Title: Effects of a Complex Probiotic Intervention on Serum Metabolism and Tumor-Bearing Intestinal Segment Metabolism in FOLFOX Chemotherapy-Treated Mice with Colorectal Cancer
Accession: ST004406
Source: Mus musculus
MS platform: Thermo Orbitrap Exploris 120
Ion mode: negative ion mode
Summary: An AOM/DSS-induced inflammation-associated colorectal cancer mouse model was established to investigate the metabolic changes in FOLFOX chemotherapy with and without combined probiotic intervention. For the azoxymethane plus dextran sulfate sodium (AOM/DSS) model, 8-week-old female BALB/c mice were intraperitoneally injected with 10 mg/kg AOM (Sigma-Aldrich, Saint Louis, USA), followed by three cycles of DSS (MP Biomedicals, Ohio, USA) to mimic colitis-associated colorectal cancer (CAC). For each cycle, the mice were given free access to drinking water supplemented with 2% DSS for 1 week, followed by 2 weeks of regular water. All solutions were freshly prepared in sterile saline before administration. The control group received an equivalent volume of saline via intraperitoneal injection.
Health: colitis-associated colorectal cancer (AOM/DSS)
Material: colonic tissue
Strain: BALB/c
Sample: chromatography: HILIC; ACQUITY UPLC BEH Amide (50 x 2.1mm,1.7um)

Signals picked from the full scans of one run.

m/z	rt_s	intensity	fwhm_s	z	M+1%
398.264	157	3.4e5	3	-	-
299.135	157	2.2e5	4	-	-
226.074	157	1.8e5	3	-	-
340.160	157	1.8e5	3	-	-
304.150	157	1.8e5	3	-	-
137.024	157	1.7e5	32	-	-
198.089	157	1.7e5	5	-	-
322.113	157	1.5e5	4	-	-
321.129	157	1.5e5	3	-	-
252.144	157	1.3e5	3	-	-
256.235	157	1.0e6	53	-	-
278.087	157	7.0e5	5	1	13
149.045	157	5.1e5	6	-	-
129.019	157	4.9e5	49	-	-
209.066	157	4.8e5	5	-	-
323.117	157	3.9e5	3	-	-
283.163	157	2.8e5	3	-	-
260.077	157	2.5e5	6	-	-
215.064	157	2.4e5	4	-	-
113.024	157	2.2e5	6	-	-
304.095	157	1.8e5	3	-	-
213.093	157	1.4e5	5	-	-
139.026	158	9.5e5	6	-	-
116.035	158	8.8e5	4	-	-
229.144	158	6.7e5	5	1	12
103.003	158	6.7e5	14	-	-
126.019	158	5.4e5	16	-	-
275.033	158	5.4e5	9	-	-
348.126	158	2.9e5	5	-	-
74.024	158	2.9e5	39	-	-
236.077	158	2.0e5	7	-	-
185.056	158	1.7e5	11	-	-
468.169	158	1.7e5	3	-	-
183.028	158	1.7e5	6	-	-
395.255	158	1.6e5	5	-	-
228.083	159	1.0e6	6	-	-
142.050	159	2.9e5	5	-	-
138.042	159	2.6e5	5	-	-
354.101	159	2.1e5	5	1	24
96.020	159	2.0e5	7	-	-
370.077	159	1.7e5	5	-	-
264.034	159	1.5e5	7	-	-
125.899	159	1.3e5	33	-	-
301.130	159	3.1e5	3	-	-
267.009	159	2.3e5	9	-	-
156.052	159	1.5e5	6	-	-
292.129	159	1.3e5	3	-	-
187.108	160	8.6e5	3	-	-
283.077	160	7.2e5	7	1	7
155.001	160	4.5e5	37	-	-
219.977	161	9.1e5	8	-	-
299.005	161	6.4e5	8	1	9
299.072	161	6.3e5	5	-	-
143.991	161	5.3e5	9	-	-
381.006	161	2.5e5	7	-	-
365.030	161	2.1e5	7	-	-
223.019	161	2.0e5	9	-	-
203.029	161	1.6e5	11	-	-
367.104	161	1.6e5	13	-	-
396.981	161	1.5e5	7	-	-
314.979	161	1.4e5	8	-	-
370.139	161	4.9e5	3	-	-
130.050	161	4.8e5	4	-	-
399.130	161	2.4e5	4	-	-
263.061	161	2.1e5	3	-	-
301.979	161	1.8e5	7	-	-
220.995	161	1.5e5	10	-	-
284.029	161	1.4e5	8	-	-
241.092	161	1.2e5	5	-	-
272.061	162	8.9e5	7	-	-
217.048	162	6.8e5	4	-	-
244.043	162	5.1e5	7	-	-
259.069	162	2.7e5	3	-	-
219.045	162	2.0e5	5	-	-
322.065	162	1.8e5	3	-	-
275.043	162	1.5e5	3	-	-
319.090	162	1.3e5	3	-	-
285.044	162	1.2e5	4	-	-
330.122	163	1.4e6	3	1	11
236.004	163	1.1e6	7	1	8
233.021	163	9.6e5	4	-	-
150.039	163	6.1e5	4	-	-
369.120	163	5.9e5	5	-	-
246.020	163	5.2e5	4	-	-
226.996	163	4.9e5	7	-	-
379.084	163	4.1e5	3	-	-
319.076	163	3.7e5	3	-	-
293.029	163	3.7e5	4	1	17
309.006	163	2.9e5	4	-	-
395.062	163	2.2e5	3	-	-
88.004	163	2.2e5	22	-	-
461.087	163	2.0e5	3	-	-
470.035	163	2.0e5	4	-	-
477.063	163	1.9e5	3	-	-
391.008	163	1.8e5	4	-	-
248.994	163	1.8e5	3	-	-
255.046	163	1.8e5	7	-	-
368.123	163	1.6e5	5	-	-
404.009	163	1.5e5	4	-	-
311.163	163	1.5e5	3	-	-
375.032	163	1.4e5	4	-	-
321.050	163	1.4e5	6	-	-
261.108	163	1.4e5	3	-	-
276.065	163	1.3e5	12	-	-
188.035	163	1.3e5	4	-	-
306.032	163	1.3e6	4	1	10
328.106	163	8.6e5	3	1	14
372.057	163	5.6e5	4	1	23
388.033	163	5.5e5	4	-	-
211.001	163	4.5e5	4	-	-
253.031	163	4.4e5	8	1	12
215.032	163	3.9e5	4	-	-
314.064	163	1.9e5	7	-	-
312.049	163	1.7e5	4	-	-
228.993	163	1.6e5	6	-	-
443.114	163	1.6e5	6	-	-
343.098	163	1.5e5	5	-	-
284.061	163	1.5e5	6	-	-
448.043	163	1.5e5	4	-	-
454.060	163	1.4e5	4	-	-
336.061	163	1.4e5	7	-	-
270.057	163	1.3e5	5	-	-
100.040	163	1.3e5	5	-	-
258.145	164	1.3e6	3	1	12
309.111	164	3.8e5	3	-	-
162.939	164	2.6e5	7	-	-
357.107	164	1.4e5	3	-	-
209.045	164	1.3e5	30	-	-
187.108	165	1.4e6	3	-	-
173.093	165	8.9e5	3	-	-
283.028	165	7.2e5	9	-	-
203.999	165	4.7e5	7	1	12
359.013	165	4.3e5	7	1	25
267.098	165	3.0e5	3	-	-
234.975	165	2.8e5	14	-	-
343.036	165	2.6e5	7	1	34
174.992	165	2.2e5	9	-	-
222.951	165	2.1e5	7	-	-
286.002	165	1.8e5	7	-	-
374.991	165	1.6e5	7	-	-
206.974	165	1.6e5	7	-	-
361.988	165	1.3e5	7	-	-
441.016	165	1.3e5	3	-	-
302.072	165	1.4e6	6	1	7
235.973	165	3.1e5	16	-	-
167.020	165	3.0e5	7	-	-
116.928	165	2.0e5	8	-	-
203.103	166	8.5e5	4	-	-
308.055	166	4.9e5	10	-	-
209.948	166	4.4e5	2	-	-
410.155	166	4.3e5	3	-	-
221.984	166	2.6e5	2	-	-
137.035	166	2.2e5	3	-	-
371.050	166	2.0e5	7	-	-
213.124	166	1.3e5	4	-	-
403.101	167	6.3e5	7	1	14
433.069	167	6.3e5	7	-	-
387.106	167	3.2e5	6	-	-
809.010	167	2.5e5	3	-	-
307.263	167	1.9e5	98	-	-
351.096	167	1.6e5	5	-	-
134.894	167	1.4e5	12	-	-
948.587	167	5.4e5	4	-	-
885.082	167	4.5e5	4	2	55
306.085	167	3.7e5	4	-	-
316.033	167	3.5e5	7	-	-
949.088	167	2.6e5	4	1	41
893.069	167	2.5e5	4	-	-
367.091	167	1.8e5	5	-	-
823.574	167	1.7e5	3	-	-
937.100	168	1.4e6	3	2	151
1186.627	168	1.3e6	3	1	105
79.957	168	1.1e6	4	-	-
1124.622	168	1.0e6	3	1	111
999.607	168	1.0e6	3	1	92
125.006	168	9.2e5	3	-	-
1187.128	168	8.6e5	3	2	157
374.035	168	7.6e5	4	-	-
338.011	168	6.0e5	4	-	-
1010.096	168	4.9e5	4	1	94
1072.603	168	4.3e5	4	1	93
97.122	168	3.0e5	3	-	-
83.231	168	2.9e5	4	-	-
326.995	168	2.8e5	7	-	-
1197.616	168	2.7e5	3	1	111
955.576	168	2.5e5	4	1	94
1018.082	168	2.3e5	3	-	-
1143.098	168	2.2e5	3	1	98
1080.590	168	2.2e5	4	2	67
158.045	168	2.2e5	12	-	-
628.056	168	2.1e5	3	-	-
503.041	168	1.7e5	4	-	-
398.079	168	1.6e5	7	-	-
1143.599	168	1.4e5	3	2	155
843.085	168	1.3e5	3	-	-
227.128	169	5.1e5	5	-	-
947.589	169	4.7e5	4	2	66
125.004	169	4.5e5	4	-	-
1135.110	169	3.8e5	4	2	92
244.129	169	3.7e5	5	-	-
1073.103	169	2.2e5	4	2	185
211.039	169	1.8e5	4	-	-
183.138	169	1.6e5	4	-	-
956.076	169	1.4e5	3	2	170
181.028	169	7.0e5	5	-	-
1146.098	169	3.8e5	5	-	-
1019.082	169	2.7e5	4	1	46
1010.597	169	2.5e5	3	2	182
822.575	169	2.1e5	4	-	-
1082.587	169	1.7e5	3	1	66
1198.117	169	1.7e5	3	2	175
949.586	169	1.7e5	3	2	64
894.067	169	1.6e5	3	-	-
166.029	169	1.3e5	3	-	-
1146.597	169	1.3e5	3	-	-
383.068	169	1.3e5	6	-	-
771.057	170	1.0e6	6	-	-
787.031	170	6.5e5	6	-	-
205.064	170	6.0e5	3	-	-
664.015	170	2.2e5	4	-	-
364.090	171	1.1e6	9	1	13
646.046	171	1.0e6	5	1	24
537.005	171	9.6e5	5	1	12
242.051	171	7.8e5	4	-	-
662.017	171	6.8e5	4	-	-
304.069	171	4.1e5	3	-	-
793.036	171	2.9e5	3	-	-
187.002	171	2.9e5	7	-	-
367.104	171	2.3e5	3	-	-
277.216	171	2.2e5	70	-	-
934.024	171	2.0e5	3	-	-
427.125	171	1.9e5	3	-	-
918.051	171	1.8e5	3	-	-
447.127	171	1.8e5	3	-	-
267.019	171	1.5e5	7	-	-
415.305	171	1.2e5	67	-	-
331.011	171	9.5e5	5	1	17
411.981	171	9.0e5	5	1	11
346.989	171	7.4e5	5	-	-
683.997	171	3.4e5	4	-	-
809.010	171	3.3e5	3	-	-
227.960	171	2.9e5	3	-	-
543.012	171	2.6e5	4	-	-
322.113	171	2.3e5	4	-	-
668.025	171	2.2e5	4	-	-
618.144	171	1.9e5	4	-	-
329.248	171	1.7e5	45	1	26
830.987	171	1.3e5	3	-	-
811.007	171	1.2e5	3	-	-
327.232	172	9.9e5	64	1	24
301.201	172	8.0e5	3	-	-
280.235	172	7.6e5	120	-	-
305.248	172	7.3e5	82	1	24
275.031	172	5.5e5	3	-	-
433.973	172	4.9e5	4	-	-
558.981	172	4.8e5	4	1	17
333.986	172	4.7e5	5	-	-
274.060	172	3.7e5	4	-	-
320.061	172	3.7e5	3	-	-
198.074	172	3.5e5	3	-	-
543.001	172	2.9e5	5	1	28
323.077	172	2.8e5	5	-	-
493.983	172	2.8e5	4	-	-
574.955	172	2.1e5	4	-	-
302.051	172	1.9e5	3	-	-
705.975	172	1.7e5	3	-	-
400.032	172	1.7e5	3	-	-
214.048	172	1.2e5	3	-	-
449.947	172	1.2e5	3	-	-
565.221	172	1.2e5	3	-	-
564.996	172	1.2e5	3	-	-
281.995	173	1.1e6	7	1	8
266.018	173	1.1e6	7	-	-
368.115	173	8.5e5	5	1	13
206.010	173	8.2e5	7	-	-
217.082	173	7.6e5	3	-	-
209.948	173	6.8e5	3	-	-
258.082	173	6.5e5	4	1	16
417.999	173	5.2e5	5	-	-
428.990	173	3.3e5	5	-	-
413.014	173	3.1e5	4	-	-
349.963	173	2.6e5	5	-	-
350.108	173	2.2e5	5	-	-
478.007	173	2.2e5	4	-	-
268.015	173	1.8e5	7	-	-
353.005	173	1.7e5	4	-	-
496.957	173	1.6e5	3	-	-
271.967	173	1.6e5	5	-	-
580.970	173	1.6e5	4	-	-
392.160	173	1.5e5	3	-	-
368.980	173	1.4e5	5	-	-
213.012	173	1.4e5	3	-	-
480.981	173	1.3e5	3	-	-
267.145	173	5.7e5	5	-	-
363.997	173	3.8e5	5	-	-
348.021	173	3.7e5	5	1	19
268.993	173	3.3e5	5	-	-
276.101	173	2.8e5	3	-	-
221.984	173	2.8e5	7	-	-
284.970	173	2.7e5	6	-	-
262.085	173	2.6e5	2	-	-
355.980	173	1.7e5	5	-	-
424.007	173	1.3e5	6	-	-
371.954	173	1.2e5	5	-	-
341.082	174	1.1e6	8	1	11
182.031	174	8.5e5	9	-	-
306.096	174	6.0e5	4	-	-
224.958	174	5.4e5	5	-	-
325.088	174	5.2e5	9	1	12
167.020	174	4.6e5	9	-	-
218.006	174	3.2e5	10	-	-
331.263	174	3.1e5	87	-	-
253.030	174	3.1e5	8	1	18
288.119	174	1.6e5	6	-	-
429.135	175	1.4e6	3	1	13
135.029	175	1.2e6	8	1	5
262.069	175	1.1e6	3	1	12
327.062	175	7.7e5	3	-	-
343.036	175	6.4e5	4	1	20
322.077	175	5.3e5	3	-	-
278.043	175	4.9e5	3	-	-
265.043	175	4.9e5	3	-	-
338.055	175	3.8e5	3	-	-
244.077	175	3.4e5	5	-	-
387.070	175	3.0e5	3	-	-
308.124	175	2.6e5	3	-	-
283.077	175	2.5e5	8	-	-
218.022	175	2.4e5	3	-	-
425.039	175	2.2e5	3	-	-
403.048	175	1.9e5	3	-	-
163.039	175	1.9e5	3	-	-
414.074	175	1.7e5	9	-	-
491.154	175	1.7e5	3	-	-
202.048	175	1.6e5	3	-	-
490.032	175	1.4e5	3	-	-
420.057	175	1.4e5	3	-	-
473.124	175	1.2e5	5	-	-
338.117	175	2.5e5	3	-	-
281.017	175	2.5e5	3	-	-
443.114	175	2.0e5	6	-	-
174.992	175	1.8e5	9	-	-
315.080	175	1.8e5	6	-	-
300.024	175	1.3e5	3	-	-
236.004	176	7.6e5	9	1	8
219.977	176	5.4e5	6	-	-
283.028	176	5.1e5	6	1	17
203.999	176	3.3e5	6	-	-
359.013	176	2.7e5	6	1	27
223.082	176	1.7e5	3	-	-
381.005	176	1.7e5	6	-	-
111.020	177	1.0e6	4	-	-
238.049	177	9.1e5	3	-	-
352.056	177	3.5e5	4	-	-
202.071	177	3.2e5	3	-	-
318.130	177	3.1e5	3	-	-
243.061	177	2.0e5	3	-	-
310.088	177	1.6e5	3	-	-
203.067	177	1.5e5	4	-	-
256.067	178	1.3e6	3	1	16
244.129	178	8.6e5	3	-	-
224.067	178	6.3e5	5	1	9
173.093	178	5.4e5	3	-	-
215.128	178	5.3e5	3	-	-
272.044	178	4.6e5	3	-	-
143.991	178	3.5e5	5	-	-
236.052	178	3.3e5	6	-	-
123.902	178	2.9e5	62	-	-
158.118	178	2.8e5	3	-	-
226.996	178	2.5e5	8	-	-
390.116	178	2.5e5	3	-	-
128.071	178	2.3e5	3	-	-
354.045	178	2.3e5	3	-	-
229.082	178	2.2e5	11	-	-
245.077	178	2.0e5	8	-	-
316.088	178	1.9e5	3	-	-
240.035	178	1.8e5	8	-	-
199.072	178	1.6e5	3	-	-
133.014	178	1.5e5	10	-	-
132.030	178	1.3e5	7	-	-
294.109	178	3.5e5	3	-	-
196.060	178	2.6e5	4	-	-
345.177	178	1.7e5	4	-	-
125.900	178	1.5e5	11	-	-
162.939	179	9.7e5	3	-	-
283.067	179	8.8e5	3	-	-
278.928	179	4.4e5	2	-	-
155.021	180	1.0e6	3	-	-
350.868	180	9.5e5	2	-	-
448.845	180	5.7e5	2	-	-
120.048	180	5.0e5	3	-	-
172.957	180	2.6e5	2	-	-
314.979	180	2.4e5	8	-	-
99.008	180	5.7e5	8	-	-
352.211	180	4.4e5	5	-	-
262.092	180	4.3e5	5	-	-
230.114	180	4.1e5	4	-	-
252.065	180	3.8e5	2	-	-
173.056	180	3.7e5	6	-	-
181.071	180	3.6e5	5	-	-
177.040	180	3.3e5	14	-	-
